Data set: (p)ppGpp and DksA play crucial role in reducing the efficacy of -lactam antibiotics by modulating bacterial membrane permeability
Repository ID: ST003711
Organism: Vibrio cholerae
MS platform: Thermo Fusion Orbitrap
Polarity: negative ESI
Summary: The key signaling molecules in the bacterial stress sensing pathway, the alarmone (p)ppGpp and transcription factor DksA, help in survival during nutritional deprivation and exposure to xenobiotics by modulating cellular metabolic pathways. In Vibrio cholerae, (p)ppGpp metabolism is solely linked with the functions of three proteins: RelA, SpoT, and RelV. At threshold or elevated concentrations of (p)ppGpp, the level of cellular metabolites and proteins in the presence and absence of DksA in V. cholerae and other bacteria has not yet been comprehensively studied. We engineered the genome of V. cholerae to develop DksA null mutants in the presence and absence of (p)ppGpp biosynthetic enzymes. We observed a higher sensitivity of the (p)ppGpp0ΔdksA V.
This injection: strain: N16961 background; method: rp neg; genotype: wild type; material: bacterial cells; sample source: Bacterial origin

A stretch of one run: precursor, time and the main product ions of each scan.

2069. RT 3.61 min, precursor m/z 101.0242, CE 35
M/Z,I(rel)
51.007,964
67.585,999

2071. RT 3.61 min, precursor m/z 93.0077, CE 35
M/Z,I(rel)
51.393,879
51.851,999
55.246,950
73.170,878
78.372,911

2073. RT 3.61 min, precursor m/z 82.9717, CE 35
M/Z,I(rel)
51.211,956
60.453,930
66.838,999
78.379,956

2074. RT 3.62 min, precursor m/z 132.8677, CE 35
M/Z,I(rel)
50.174,212
63.878,214
72.899,194
74.387,193
75.875,207
79.243,236
80.370,234
81.454,201
123.353,212
132.867,999

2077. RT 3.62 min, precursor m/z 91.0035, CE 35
M/Z,I(rel)
51.112,999

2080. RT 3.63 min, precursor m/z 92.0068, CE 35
M/Z,I(rel)
52.327,791
58.608,917
61.745,999
67.174,921
70.361,824
76.908,847
89.799,788

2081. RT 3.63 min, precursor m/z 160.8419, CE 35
M/Z,I(rel)
69.928,137
85.120,141
92.927,200
104.986,201
105.888,164
132.154,147
160.842,999

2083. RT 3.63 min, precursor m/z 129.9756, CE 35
M/Z,I(rel)
61.988,999

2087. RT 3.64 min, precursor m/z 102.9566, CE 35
M/Z,I(rel)
54.118,954
67.174,999
77.113,929
85.436,935
86.143,975

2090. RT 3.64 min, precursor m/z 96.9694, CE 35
M/Z,I(rel)
52.814,65
65.863,68
72.784,57
78.959,999
79.957,742

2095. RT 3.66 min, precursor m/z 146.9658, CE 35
M/Z,I(rel)
61.988,999

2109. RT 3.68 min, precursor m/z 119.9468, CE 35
M/Z,I(rel)
51.981,134
54.100,172
59.222,172
60.319,132
61.988,999
88.552,178
94.242,159
103.773,165
112.536,146

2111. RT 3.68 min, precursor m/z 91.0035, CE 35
M/Z,I(rel)
50.928,905
66.284,999
66.466,902
69.438,901
81.731,931

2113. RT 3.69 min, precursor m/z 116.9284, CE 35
M/Z,I(rel)
73.029,146
99.926,999
116.928,672

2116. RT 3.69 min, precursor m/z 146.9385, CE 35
M/Z,I(rel)
61.988,999

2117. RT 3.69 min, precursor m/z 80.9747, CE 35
M/Z,I(rel)
51.917,719
53.538,649
56.918,700
58.329,692
60.655,674
63.112,647
69.441,695
70.449,719
72.781,999

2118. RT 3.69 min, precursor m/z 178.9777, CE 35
M/Z,I(rel)
56.081,106
56.926,127
71.955,116
90.998,999
134.988,980
149.845,141

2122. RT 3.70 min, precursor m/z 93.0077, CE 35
M/Z,I(rel)
51.290,845
52.123,928
53.510,851
55.721,844
60.272,999
69.680,954

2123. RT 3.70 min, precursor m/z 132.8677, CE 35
M/Z,I(rel)
58.584,269
62.131,302
64.038,292
67.047,313
68.829,273
85.145,319
85.214,316
89.331,307
114.678,331
124.585,381
132.867,999

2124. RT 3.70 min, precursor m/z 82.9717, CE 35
M/Z,I(rel)
50.676,723
54.806,789
60.164,811
71.453,859
71.598,999
79.177,867

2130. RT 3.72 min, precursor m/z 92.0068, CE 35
M/Z,I(rel)
50.674,998
53.837,886
57.391,983
67.877,999
72.529,922

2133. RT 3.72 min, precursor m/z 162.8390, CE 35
M/Z,I(rel)
51.809,140
52.249,158
59.260,149
62.397,148
63.767,148
65.242,147
68.814,155
72.442,148
82.379,153
95.326,150
105.166,149
115.184,178
144.727,168
149.625,171
162.839,999

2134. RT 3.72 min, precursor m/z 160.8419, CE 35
M/Z,I(rel)
74.607,158
75.389,180
76.869,184
104.986,265
116.361,155
160.842,999

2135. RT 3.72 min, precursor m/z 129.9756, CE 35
M/Z,I(rel)
61.988,999

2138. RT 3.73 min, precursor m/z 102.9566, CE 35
M/Z,I(rel)
51.096,835
52.536,864
54.150,793
58.780,999
68.860,959
76.297,871
84.204,913
84.511,817

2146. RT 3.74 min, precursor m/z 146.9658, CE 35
M/Z,I(rel)
61.988,999

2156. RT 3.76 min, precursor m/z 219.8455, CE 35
M/Z,I(rel)
55.081,872
58.901,741
67.077,999
67.938,758
96.082,693
109.928,672
110.860,678
145.029,720
200.965,764

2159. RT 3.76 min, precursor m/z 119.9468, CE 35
M/Z,I(rel)
56.386,173
61.988,999
66.656,215
78.292,206
95.307,209
102.676,172
103.966,174
111.899,225

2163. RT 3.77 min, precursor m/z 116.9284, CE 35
M/Z,I(rel)
73.029,159
99.925,999
116.928,693

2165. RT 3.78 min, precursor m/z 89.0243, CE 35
M/Z,I(rel)
53.979,133
76.923,141
85.901,126
89.024,999
